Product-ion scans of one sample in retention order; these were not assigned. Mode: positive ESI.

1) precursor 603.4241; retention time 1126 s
{117.0898 ... 0.072, 133.0798 ... 0.054, 141.1657 ... 0.056, 146.0880 ... 0.054, 159.0564 ... 0.058, 161.0432 ... 0.055, 166.0873 ... 0.062, 177.1116 ... 0.112, 189.1020 ... 0.063, 193.0174 ... 0.060, 199.1209 ... 0.059, 206.1065 ... 0.060, 219.0805 ... 0.072, 224.1315 ... 0.055, 229.2070 ... 0.089, 297.1781 ... 0.067, 297.2775 ... 0.055, 301.1355 ... 0.077, 318.1682 ... 0.077, 372.2314 ... 0.061, 384.2501 ... 0.056, 386.2554 ... 0.101, 431.2445 ... 0.055, 436.1084 ... 0.058, 547.2582 ... 0.059, 599.7211 ... 0.057, 600.0521 ... 0.060, 601.3716 ... 0.056, 603.4242 ... 1.000}

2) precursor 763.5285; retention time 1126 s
{120.8750 ... 0.149, 131.0670 ... 0.141, 133.0808 ... 0.460, 142.0275 ... 0.137, 144.0721 ... 0.137, 159.0965 ... 0.200, 159.1401 ... 0.151, 177.1107 ... 0.262, 182.0966 ... 0.147, 184.0715 ... 0.169, 194.1207 ... 0.194, 199.0902 ... 0.177, 200.2051 ... 0.196, 210.1129 ... 0.155, 213.1044 ... 0.147, 221.1567 ... 0.169, 222.1271 ... 0.149, 235.1860 ... 0.141, 243.2280 ... 0.163, 257.2392 ... 0.137, 279.2012 ... 0.190, 317.1895 ... 0.228, 387.2272 ... 0.151, 417.2358 ... 0.194, 457.3006 ... 0.141, 478.9854 ... 0.147, 519.3010 ... 0.161, 670.9499 ... 0.145, 679.4177 ... 0.139, 718.1056 ... 0.161, 735.2845 ... 0.153, 760.4802 ... 0.264, 760.5414 ... 0.206, 761.4825 ... 0.353, 761.5632 ... 0.268, 763.5253 ... 1.000}

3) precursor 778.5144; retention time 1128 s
{102.0658 ... 0.140, 117.0888 ... 0.294, 124.0754 ... 0.152, 133.0813 ... 0.180, 141.1608 ... 0.173, 146.9045 ... 0.165, 147.0973 ... 0.163, 151.0727 ... 0.144, 161.1079 ... 0.233, 166.0848 ... 0.146, 188.0927 ... 0.142, 199.1998 ... 0.233, 203.0849 ... 0.144, 210.1131 ... 0.148, 214.1546 ... 0.154, 220.1682 ... 0.144, 229.2066 ... 0.184, 233.1629 ... 0.201, 271.1956 ... 0.152, 288.2414 ... 0.271, 301.2011 ... 0.152, 315.2253 ... 0.146, 344.9836 ... 0.159, 351.2049 ... 0.159, 359.1332 ... 0.144, 360.2378 ... 0.178, 387.2180 ... 0.281, 417.2275 ... 0.277, 424.0957 ... 0.152, 465.8296 ... 0.144, 517.3000 ... 0.178, 639.4304 ... 0.148, 702.7972 ... 0.178, 776.4792 ... 0.203, 776.5787 ... 0.175, 778.5191 ... 1.000}

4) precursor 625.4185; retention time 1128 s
{329.9476 ... 0.026, 331.9433 ... 0.023, 393.9592 ... 0.043, 415.9575 ... 0.022, 455.9726 ... 0.036, 475.9757 ... 0.036, 477.9735 ... 0.050, 539.9879 ... 0.130, 540.9900 ... 0.048, 557.9974 ... 0.052, 622.0085 ... 1.000, 623.0115 ... 0.364, 625.4223 ... 0.034}

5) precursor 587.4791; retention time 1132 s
{103.0825 ... 0.060, 124.0860 ... 0.108, 131.9656 ... 0.043, 133.0924 ... 0.067, 139.0950 ... 0.049, 141.1720 ... 0.049, 148.0481 ... 0.051, 161.1287 ... 0.044, 166.0967 ... 0.048, 173.1095 ... 0.044, 183.0159 ... 0.042, 201.9881 ... 0.043, 205.1533 ... 0.058, 213.1981 ... 0.052, 240.2464 ... 0.064, 250.1973 ... 0.045, 261.7219 ... 0.044, 341.1774 ... 0.044, 383.2947 ... 0.077, 413.9966 ... 0.047, 423.2206 ... 0.068, 440.3077 ... 0.042, 445.7847 ... 0.045, 447.4021 ... 0.045, 450.3712 ... 0.042, 471.3140 ... 0.043, 520.8510 ... 0.048, 524.3956 ... 0.044, 528.3588 ... 0.046, 558.0438 ... 0.052, 584.4902 ... 0.076, 585.4982 ... 0.044, 587.4801 ... 1.000}

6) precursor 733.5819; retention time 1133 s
{117.0963 ... 0.120, 133.0941 ... 0.124, 141.1744 ... 0.097, 143.0948 ... 0.075, 147.1139 ... 0.066, 161.1254 ... 0.073, 162.1428 ... 0.073, 166.0994 ... 0.134, 175.1432 ... 0.102, 177.1244 ... 0.135, 199.2166 ... 0.070, 221.1477 ... 0.066, 229.2339 ... 0.067, 233.1844 ... 0.089, 241.1373 ... 0.068, 265.7067 ... 0.069, 276.1919 ... 0.066, 287.2258 ... 0.069, 296.8826 ... 0.076, 315.3039 ... 0.079, 403.2461 ... 0.070, 461.2825 ... 0.085, 501.3946 ... 0.077, 515.3896 ... 0.089, 674.4926 ... 0.066, 696.7433 ... 0.073, 730.6185 ... 0.077, 731.5276 ... 0.269, 731.6180 ... 0.093, 731.8704 ... 0.097, 733.5861 ... 1.000}

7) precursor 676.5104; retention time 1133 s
{117.0979 ... 0.150, 133.0918 ... 0.128, 141.1699 ... 0.116, 146.1018 ... 0.120, 177.1238 ... 0.167, 181.8882 ... 0.060, 182.1054 ... 0.060, 199.1032 ... 0.131, 199.1420 ... 0.057, 232.1401 ... 0.057, 265.7054 ... 0.060, 331.2325 ... 0.074, 343.2271 ... 0.064, 375.2618 ... 0.066, 401.1390 ... 0.055, 403.2819 ... 0.061, 511.4249 ... 0.066, 599.5097 ... 0.063, 620.1163 ... 0.055, 626.5184 ... 0.072, 665.3960 ... 0.063, 672.8210 ... 0.072, 673.5081 ... 0.129, 673.8261 ... 0.106, 674.1458 ... 0.129, 674.4792 ... 0.185, 674.8160 ... 0.080, 676.5097 ... 1.000}

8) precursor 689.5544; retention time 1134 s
{117.0964 ... 0.095, 123.0977 ... 0.039, 124.0892 ... 0.087, 133.0919 ... 0.072, 141.1749 ... 0.041, 144.0876 ... 0.058, 147.1089 ... 0.062, 177.1231 ... 0.041, 187.1216 ... 0.045, 199.1030 ... 0.040, 213.1221 ... 0.070, 221.2068 ... 0.035, 229.9150 ... 0.039, 235.1914 ... 0.044, 286.2257 ... 0.042, 293.7574 ... 0.034, 301.2869 ... 0.041, 301.7356 ... 0.055, 313.2177 ... 0.068, 343.2262 ... 0.043, 361.2393 ... 0.043, 389.2680 ... 0.052, 403.2551 ... 0.063, 445.3019 ... 0.043, 505.3552 ... 0.052, 568.4809 ... 0.037, 643.4652 ... 0.041, 686.4666 ... 0.046, 687.1915 ... 0.070, 687.4982 ... 0.169, 687.8368 ... 0.118, 689.5556 ... 1.000}

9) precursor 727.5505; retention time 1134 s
{117.0978 ... 0.095, 124.0877 ... 0.040, 133.0944 ... 0.096, 141.1757 ... 0.058, 147.1097 ... 0.061, 150.1081 ... 0.040, 161.1307 ... 0.055, 169.0694 ... 0.042, 173.1035 ... 0.044, 177.1235 ... 0.125, 191.1398 ... 0.080, 192.1498 ... 0.039, 205.1517 ... 0.060, 213.1816 ... 0.040, 233.1919 ... 0.067, 257.2568 ... 0.043, 286.2392 ... 0.045, 294.2312 ... 0.094, 301.2375 ... 0.062, 323.2343 ... 0.065, 329.2089 ... 0.054, 331.2197 ... 0.049, 373.2392 ... 0.047, 389.2368 ... 0.055, 415.3103 ... 0.061, 503.3329 ... 0.043, 507.3263 ... 0.041, 519.3455 ... 0.046, 685.4747 ... 0.095, 687.4786 ... 0.053, 703.4560 ... 0.043, 707.1726 ... 0.049, 724.6162 ... 0.055, 724.6765 ... 0.041, 725.8721 ... 0.100, 727.5496 ... 1.000}

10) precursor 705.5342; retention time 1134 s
{117.1011 ... 0.127, 133.0930 ... 0.104, 145.0994 ... 0.090, 151.0912 ... 0.061, 157.1668 ... 0.065, 166.0741 ... 0.063, 177.1220 ... 0.212, 191.1368 ... 0.094, 216.1450 ... 0.061, 241.1593 ... 0.063, 243.2569 ... 0.110, 280.0877 ... 0.061, 289.1759 ... 0.087, 317.2173 ... 0.087, 325.9095 ... 0.063, 378.2643 ... 0.063, 395.3344 ... 0.061, 425.3342 ... 0.062, 495.2854 ... 0.072, 547.3734 ... 0.066, 566.4163 ... 0.061, 577.6841 ... 0.066, 607.4336 ... 0.077, 621.4643 ... 0.066, 663.4936 ... 0.068, 701.3276 ... 0.079, 702.1778 ... 0.171, 702.5091 ... 0.329, 702.8393 ... 0.097, 703.1738 ... 0.119, 703.5171 ... 0.170, 703.5723 ... 0.223, 705.5379 ... 1.000}

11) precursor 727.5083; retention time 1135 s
{103.0738 ... 0.042, 111.0737 ... 0.037, 117.0913 ... 0.112, 131.0753 ... 0.040, 133.0849 ... 0.063, 145.1274 ... 0.040, 146.0879 ... 0.042, 150.0926 ... 0.038, 161.1226 ... 0.057, 171.1731 ... 0.055, 177.1107 ... 0.093, 181.1100 ... 0.038, 199.2097 ... 0.054, 228.1711 ... 0.049, 239.0548 ... 0.040, 257.2482 ... 0.052, 258.1723 ... 0.040, 279.2025 ... 0.037, 315.2823 ... 0.040, 316.2237 ... 0.040, 317.1971 ... 0.044, 347.2035 ... 0.037, 359.2100 ... 0.050, 359.2891 ... 0.039, 403.2285 ... 0.064, 418.2445 ... 0.037, 431.2570 ... 0.048, 617.3929 ... 0.038, 643.9293 ... 0.037, 663.3115 ... 0.048, 685.4455 ... 0.053, 725.4934 ... 0.067, 727.5087 ... 1.000}

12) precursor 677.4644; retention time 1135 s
{117.0906 ... 0.102, 133.0863 ... 0.111, 141.1647 ... 0.053, 147.1037 ... 0.060, 177.1100 ... 0.093, 195.1213 ... 0.050, 199.2145 ... 0.067, 205.1422 ... 0.074, 213.1627 ... 0.050, 250.1904 ... 0.085, 301.2207 ... 0.073, 311.1952 ... 0.050, 313.2033 ... 0.057, 387.2345 ... 0.050, 395.3133 ... 0.104, 419.2302 ... 0.063, 431.2544 ... 0.062, 433.2617 ... 0.057, 511.3855 ... 0.053, 620.4081 ... 0.058, 630.4021 ... 0.081, 651.8273 ... 0.051, 664.5099 ... 0.058, 666.1046 ... 0.052, 672.4865 ... 0.070, 674.4472 ... 0.076, 675.1851 ... 0.062, 675.4896 ... 0.180, 677.4667 ... 1.000}

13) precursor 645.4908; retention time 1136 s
{102.0690 ... 0.033, 117.0907 ... 0.058, 133.0856 ... 0.037, 141.1616 ... 0.077, 144.0805 ... 0.033, 161.1169 ... 0.045, 177.1114 ... 0.072, 184.8853 ... 0.040, 199.2040 ... 0.030, 215.2061 ... 0.029, 228.1757 ... 0.041, 257.2505 ... 0.031, 331.2137 ... 0.040, 401.2437 ... 0.033, 429.2020 ... 0.029, 429.2885 ... 0.035, 431.2638 ... 0.042, 432.2631 ... 0.034, 448.2492 ... 0.035, 453.3532 ... 0.031, 459.2837 ... 0.033, 563.3787 ... 0.031, 609.3359 ... 0.031, 621.4142 ... 0.049, 642.5063 ... 0.052, 642.7849 ... 0.040, 643.4319 ... 0.154, 643.5071 ... 0.070, 643.7684 ... 0.049, 645.4916 ... 1.000}

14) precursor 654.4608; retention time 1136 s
{117.0914 ... 0.132, 125.1594 ... 0.055, 133.0850 ... 0.167, 143.1443 ... 0.055, 166.0893 ... 0.056, 177.1119 ... 0.079, 188.1048 ... 0.098, 197.0833 ... 0.065, 199.0956 ... 0.133, 213.1692 ... 0.062, 214.1069 ... 0.055, 219.1242 ... 0.062, 221.1745 ... 0.065, 229.2519 ... 0.065, 233.1721 ... 0.074, 249.1687 ... 0.060, 250.1886 ... 0.054, 279.7066 ... 0.057, 303.2195 ... 0.057, 312.8235 ... 0.054, 332.2741 ... 0.054, 367.2641 ... 0.055, 396.7149 ... 0.057, 455.9669 ... 0.057, 570.4563 ... 0.064, 571.6391 ... 0.059, 607.0700 ... 0.055, 621.4059 ... 0.084, 635.5432 ... 0.054, 654.4627 ... 1.000}

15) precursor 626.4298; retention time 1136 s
{124.0801 ... 0.103, 133.0837 ... 0.087, 144.0860 ... 0.068, 158.9622 ... 0.063, 161.1168 ... 0.098, 177.1118 ... 0.067, 178.1343 ... 0.061, 188.1021 ... 0.078, 206.0403 ... 0.082, 247.9349 ... 0.060, 250.1873 ... 0.078, 301.2653 ... 0.062, 311.9505 ... 0.087, 336.9483 ... 0.063, 338.2394 ... 0.060, 373.9608 ... 0.070, 387.2354 ... 0.116, 395.9749 ... 0.061, 415.9718 ... 0.066, 417.2542 ... 0.101, 456.9942 ... 0.094, 477.9950 ... 0.065, 479.0157 ... 0.077, 480.0028 ... 0.072, 541.0085 ... 0.122, 542.0088 ... 0.088, 559.0350 ... 0.080, 623.0338 ... 1.000, 624.0361 ... 0.622, 624.4431 ... 0.198, 624.7495 ... 0.208, 626.4299 ... 0.767}

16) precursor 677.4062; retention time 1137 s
{111.0328 ... 0.052, 117.0800 ... 0.057, 133.0745 ... 0.120, 143.0988 ... 0.071, 144.0706 ... 0.051, 158.0632 ... 0.055, 166.0726 ... 0.083, 175.0815 ... 0.054, 177.0961 ... 0.060, 191.1104 ... 0.052, 199.1872 ... 0.083, 215.1807 ... 0.058, 221.1197 ... 0.074, 232.1003 ... 0.049, 235.1587 ... 0.128, 257.2249 ... 0.054, 303.1442 ... 0.063, 315.1469 ... 0.073, 331.1775 ... 0.115, 350.8616 ... 0.052, 445.2352 ... 0.095, 451.2587 ... 0.068, 556.3187 ... 0.058, 575.3293 ... 0.062, 621.3777 ... 0.057, 673.7166 ... 0.055, 674.0603 ... 0.142, 674.4145 ... 0.055, 675.3123 ... 0.073, 675.4284 ... 0.152, 677.4089 ... 1.000}

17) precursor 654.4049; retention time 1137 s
{117.0801 ... 0.082, 129.0812 ... 0.066, 141.1538 ... 0.091, 144.0611 ... 0.079, 147.0852 ... 0.066, 174.0572 ... 0.058, 188.0907 ... 0.086, 194.1062 ... 0.056, 205.1279 ... 0.075, 228.1442 ... 0.058, 255.1303 ... 0.068, 265.1685 ... 0.103, 317.1659 ... 0.062, 361.1976 ... 0.067, 417.2104 ... 0.080, 453.2581 ... 0.058, 466.7872 ... 0.076, 488.0168 ... 0.058, 511.2791 ... 0.056, 563.3212 ... 0.065, 621.3651 ... 0.055, 647.9210 ... 0.055, 652.4216 ... 0.071, 652.7278 ... 0.141, 652.8842 ... 0.068, 654.4064 ... 1.000}

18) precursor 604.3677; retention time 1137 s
{117.0823 ... 0.117, 123.1045 ... 0.060, 133.0757 ... 0.086, 141.1565 ... 0.074, 167.0668 ... 0.061, 183.0660 ... 0.057, 186.1041 ... 0.061, 204.0702 ... 0.065, 234.1640 ... 0.064, 289.1449 ... 0.075, 290.2215 ... 0.058, 457.3467 ... 0.091, 459.2616 ... 0.087, 471.3267 ... 0.075, 479.2785 ... 0.059, 578.3155 ... 0.071, 579.3820 ... 0.066, 580.6649 ... 0.059, 601.0159 ... 0.137, 601.3483 ... 0.091, 601.4144 ... 0.863, 601.4988 ... 0.072, 601.6809 ... 0.066, 602.2632 ... 0.074, 602.4199 ... 0.622, 604.3650 ... 1.000}

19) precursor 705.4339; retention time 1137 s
{117.0827 ... 0.124, 133.0759 ... 0.170, 141.1498 ... 0.080, 144.0706 ... 0.052, 147.0906 ... 0.082, 153.0924 ... 0.054, 166.0759 ... 0.078, 171.1578 ... 0.060, 174.0572 ... 0.095, 175.0841 ... 0.061, 175.1157 ... 0.057, 177.0971 ... 0.172, 185.1742 ... 0.058, 199.1924 ... 0.070, 210.1061 ... 0.069, 213.0995 ... 0.058, 215.1875 ... 0.051, 257.2267 ... 0.076, 287.1786 ... 0.075, 361.1922 ... 0.089, 373.1852 ... 0.053, 389.2116 ... 0.066, 403.1932 ... 0.065, 495.2348 ... 0.104, 607.3353 ... 0.058, 633.4014 ... 0.064, 659.3783 ... 0.053, 664.6958 ... 0.052, 671.3730 ... 0.059, 679.4036 ... 0.066, 702.4075 ... 0.135, 702.7352 ... 0.147, 703.0867 ... 0.162, 703.3759 ... 0.071, 703.4730 ... 0.404, 705.4346 ... 1.000}

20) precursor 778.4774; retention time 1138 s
{102.0602 ... 0.054, 117.0820 ... 0.125, 133.0728 ... 0.112, 141.1522 ... 0.090, 147.0907 ... 0.122, 166.0740 ... 0.070, 175.1179 ... 0.077, 177.0988 ... 0.137, 186.1014 ... 0.055, 187.0951 ... 0.056, 199.1858 ... 0.100, 212.1127 ... 0.063, 213.0952 ... 0.082, 221.1447 ... 0.075, 224.1181 ... 0.055, 229.1993 ... 0.089, 233.1551 ... 0.057, 250.1662 ... 0.073, 255.7202 ... 0.075, 257.2256 ... 0.073, 280.1651 ... 0.054, 286.1891 ... 0.086, 317.1600 ... 0.059, 325.2005 ... 0.056, 400.1289 ... 0.055, 417.2125 ... 0.055, 426.2968 ... 0.056, 505.2536 ... 0.068, 527.3467 ... 0.065, 532.6351 ... 0.061, 634.0468 ... 0.112, 690.4039 ... 0.064, 776.1102 ... 0.127, 776.4451 ... 0.140, 776.7927 ... 0.074, 778.4764 ... 1.000}

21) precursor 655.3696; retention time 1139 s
{80.9934 ... 0.055, 133.0703 ... 0.098, 141.1446 ... 0.069, 159.0802 ... 0.059, 173.0967 ... 0.057, 175.1131 ... 0.075, 177.0890 ... 0.113, 198.0782 ... 0.055, 199.0740 ... 0.070, 205.1156 ... 0.078, 215.1781 ... 0.078, 233.1471 ... 0.068, 247.7939 ... 0.060, 276.1244 ... 0.100, 284.2235 ... 0.061, 327.1949 ... 0.075, 329.1656 ... 0.069, 329.1976 ... 0.067, 331.1737 ... 0.063, 343.1970 ... 0.057, 373.1778 ... 0.135, 373.2641 ... 0.054, 375.1947 ... 0.058, 417.1961 ... 0.072, 445.2263 ... 0.061, 464.4366 ... 0.056, 487.2357 ... 0.104, 563.3080 ... 0.093, 653.2828 ... 0.085, 653.3784 ... 0.179, 653.4727 ... 0.089, 653.6868 ... 0.092, 655.3688 ... 1.000}

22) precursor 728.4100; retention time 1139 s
{99.1089 ... 0.064, 103.0627 ... 0.076, 117.0754 ... 0.132, 133.0673 ... 0.078, 141.1449 ... 0.184, 151.0638 ... 0.099, 177.0860 ... 0.081, 191.0995 ... 0.058, 199.0718 ... 0.089, 199.1799 ... 0.126, 202.0998 ... 0.060, 206.1295 ... 0.070, 207.0968 ... 0.062, 208.1106 ... 0.057, 221.1188 ... 0.071, 221.1300 ... 0.058, 221.1363 ... 0.067, 229.1866 ... 0.076, 231.1105 ... 0.097, 243.2033 ... 0.061, 276.1557 ... 0.058, 315.2548 ... 0.076, 316.2524 ... 0.076, 317.1488 ... 0.171, 352.2108 ... 0.096, 409.2285 ... 0.082, 563.2963 ... 0.058, 685.3497 ... 0.194, 686.3543 ... 0.140, 713.6981 ... 0.061, 726.0689 ... 0.140, 726.4016 ... 0.102, 726.4352 ... 0.097, 726.4789 ... 0.059, 726.7297 ... 0.197, 728.4090 ... 1.000}

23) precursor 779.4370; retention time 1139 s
{117.0750 ... 0.115, 133.0692 ... 0.183, 141.1456 ... 0.094, 146.0779 ... 0.069, 147.0887 ... 0.066, 175.1074 ... 0.091, 177.0907 ... 0.164, 191.1051 ... 0.159, 199.0738 ... 0.089, 199.1840 ... 0.089, 221.1087 ... 0.091, 227.0944 ... 0.072, 228.1453 ... 0.071, 233.1455 ... 0.087, 257.1527 ... 0.105, 257.2113 ... 0.120, 273.2071 ... 0.101, 286.1839 ... 0.064, 291.6943 ... 0.065, 294.1684 ... 0.063, 301.1804 ... 0.104, 312.1548 ... 0.065, 316.2065 ... 0.070, 359.2115 ... 0.064, 401.2198 ... 0.072, 438.2207 ... 0.063, 453.2945 ... 0.081, 487.2574 ... 0.066, 497.2562 ... 0.069, 634.9966 ... 0.065, 759.5839 ... 0.069, 776.0720 ... 0.078, 776.4100 ... 0.158, 776.7457 ... 0.090, 777.4643 ... 0.126, 779.4374 ... 1.000}

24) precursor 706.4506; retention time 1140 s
{117.0827 ... 0.061, 133.0762 ... 0.087, 141.1559 ... 0.078, 144.0718 ... 0.042, 146.0862 ... 0.066, 161.1102 ... 0.047, 177.1028 ... 0.057, 179.0889 ... 0.070, 187.1036 ... 0.080, 191.1207 ... 0.044, 199.1395 ... 0.061, 205.1303 ... 0.060, 208.1028 ... 0.040, 242.1249 ... 0.044, 243.2172 ... 0.075, 256.2211 ... 0.044, 284.7956 ... 0.041, 311.2791 ... 0.044, 339.1734 ... 0.052, 387.2164 ... 0.063, 389.1970 ... 0.053, 401.2525 ... 0.050, 445.2644 ... 0.056, 469.3195 ... 0.045, 551.2984 ... 0.045, 567.2633 ... 0.045, 591.3477 ... 0.056, 663.4188 ... 0.045, 683.7373 ... 0.058, 684.0765 ... 0.058, 703.0778 ... 0.089, 703.4934 ... 0.272, 703.5792 ... 0.046, 704.4963 ... 0.355, 704.6473 ... 0.049, 706.4504 ... 1.000}

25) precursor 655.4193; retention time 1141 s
{117.0865 ... 0.055, 124.0853 ... 0.050, 133.0785 ... 0.068, 141.1571 ... 0.072, 144.0694 ... 0.046, 146.0357 ... 0.047, 147.0933 ... 0.052, 161.1061 ... 0.047, 177.1017 ... 0.149, 199.1938 ... 0.055, 200.1936 ... 0.067, 201.1707 ... 0.046, 210.1022 ... 0.048, 267.1532 ... 0.046, 287.2380 ... 0.055, 303.1593 ... 0.051, 341.1739 ... 0.047, 399.2392 ... 0.046, 503.2916 ... 0.056, 515.5286 ... 0.046, 525.0134 ... 0.050, 543.6351 ... 0.052, 624.6169 ... 0.049, 635.0493 ... 0.067, 642.6996 ... 0.047, 652.5282 ... 0.058, 653.4305 ... 0.215, 653.5236 ... 0.060, 653.7385 ... 0.055, 655.4175 ... 1.000}

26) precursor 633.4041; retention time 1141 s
{124.0707 ... 0.073, 131.0647 ... 0.062, 133.0750 ... 0.054, 141.1540 ... 0.054, 146.0934 ... 0.047, 147.0928 ... 0.055, 175.1216 ... 0.056, 177.1031 ... 0.129, 184.8772 ... 0.052, 191.1141 ... 0.046, 219.1467 ... 0.048, 221.1586 ... 0.045, 257.1787 ... 0.049, 286.2047 ... 0.067, 334.1865 ... 0.043, 345.2050 ... 0.051, 447.2575 ... 0.046, 475.2651 ... 0.067, 621.3898 ... 0.042, 629.7343 ... 0.043, 630.0572 ... 0.065, 630.3901 ... 0.058, 630.5336 ... 0.044, 630.7935 ... 0.043, 631.1376 ... 0.042, 633.4053 ... 1.000}

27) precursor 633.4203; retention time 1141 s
{117.0891 ... 0.056, 133.0815 ... 0.064, 147.0939 ... 0.052, 162.9900 ... 0.038, 190.1117 ... 0.038, 226.0844 ... 0.038, 228.1683 ... 0.059, 279.7023 ... 0.043, 291.8491 ... 0.041, 351.2444 ... 0.039, 387.2307 ... 0.070, 430.2636 ... 0.036, 503.1431 ... 0.040, 544.3823 ... 0.044, 559.4028 ... 0.040, 589.4166 ... 0.037, 621.3877 ... 0.041, 630.0341 ... 0.036, 630.0697 ... 0.084, 630.4025 ... 0.063, 630.4464 ... 0.038, 631.3968 ... 0.073, 631.4672 ... 0.042, 633.4213 ... 1.000}

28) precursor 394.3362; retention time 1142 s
{51.0112 ... 0.018, 58.0534 ... 0.019, 115.9604 ... 0.018, 117.9575 ... 0.018, 124.9959 ... 0.018, 130.9944 ... 0.018, 134.0920 ... 0.126, 135.0935 ... 0.018, 140.9797 ... 0.018, 148.0862 ... 0.017, 152.9931 ... 0.027, 156.9740 ... 0.027, 157.0116 ... 0.019, 170.8877 ... 0.020, 172.9859 ... 0.020, 173.0103 ... 0.021, 174.9819 ... 0.035, 176.9825 ... 0.019, 184.9790 ... 0.021, 185.0051 ... 0.026, 189.0018 ... 0.023, 195.0602 ... 0.018, 198.9951 ... 0.033, 208.0941 ... 0.020, 209.0788 ... 0.018, 210.9974 ... 0.018, 212.2437 ... 0.021, 217.0312 ... 0.018, 293.1885 ... 0.019, 309.2462 ... 0.018, 322.2480 ... 0.054, 323.2492 ... 0.105, 324.2950 ... 0.023, 328.1761 ... 0.037, 383.3807 ... 0.018, 394.3371 ... 1.000}

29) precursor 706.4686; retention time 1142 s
{117.0885 ... 0.039, 117.9553 ... 0.039, 118.0892 ... 0.069, 133.0835 ... 0.131, 141.1568 ... 0.044, 146.0925 ... 0.039, 166.0836 ... 0.057, 175.1292 ... 0.046, 177.1123 ... 0.055, 188.1079 ... 0.061, 221.1354 ... 0.046, 235.1885 ... 0.039, 284.8051 ... 0.044, 317.1805 ... 0.043, 332.2121 ... 0.037, 345.1768 ... 0.044, 415.2546 ... 0.037, 437.2621 ... 0.042, 475.2649 ... 0.045, 489.2985 ... 0.038, 546.3551 ... 0.039, 551.3183 ... 0.068, 607.3909 ... 0.060, 663.4316 ... 0.045, 665.1940 ... 0.042, 675.1460 ... 0.044, 682.0276 ... 0.037, 683.4307 ... 0.050, 683.6482 ... 0.046, 687.5413 ... 0.039, 702.7788 ... 0.066, 703.1171 ... 0.043, 703.5127 ... 0.210, 703.7787 ... 0.051, 704.5051 ... 0.120, 706.4729 ... 1.000}

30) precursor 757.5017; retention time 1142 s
{102.0644 ... 0.049, 133.0826 ... 0.041, 141.1589 ... 0.049, 158.9581 ... 0.039, 161.1122 ... 0.049, 175.1310 ... 0.076, 177.1054 ... 0.073, 177.1359 ... 0.040, 205.1496 ... 0.048, 228.1574 ... 0.050, 233.1809 ... 0.041, 249.0515 ... 0.056, 294.6982 ... 0.039, 301.2760 ... 0.040, 323.2274 ... 0.057, 347.1941 ... 0.043, 375.2294 ... 0.048, 401.2582 ... 0.068, 445.2635 ... 0.047, 520.8002 ... 0.047, 634.0784 ... 0.045, 668.7516 ... 0.047, 703.4371 ... 0.051, 710.4221 ... 0.039, 712.1100 ... 0.055, 716.8047 ... 0.043, 721.4743 ... 0.041, 732.8056 ... 0.071, 737.4714 ... 0.065, 744.1219 ... 0.049, 755.5228 ... 0.052, 755.8304 ... 0.059, 757.5008 ... 1.000}

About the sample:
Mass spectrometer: maXis
Method: aqueous extract, maXis
Run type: blank
Title: Human dataset
Accession: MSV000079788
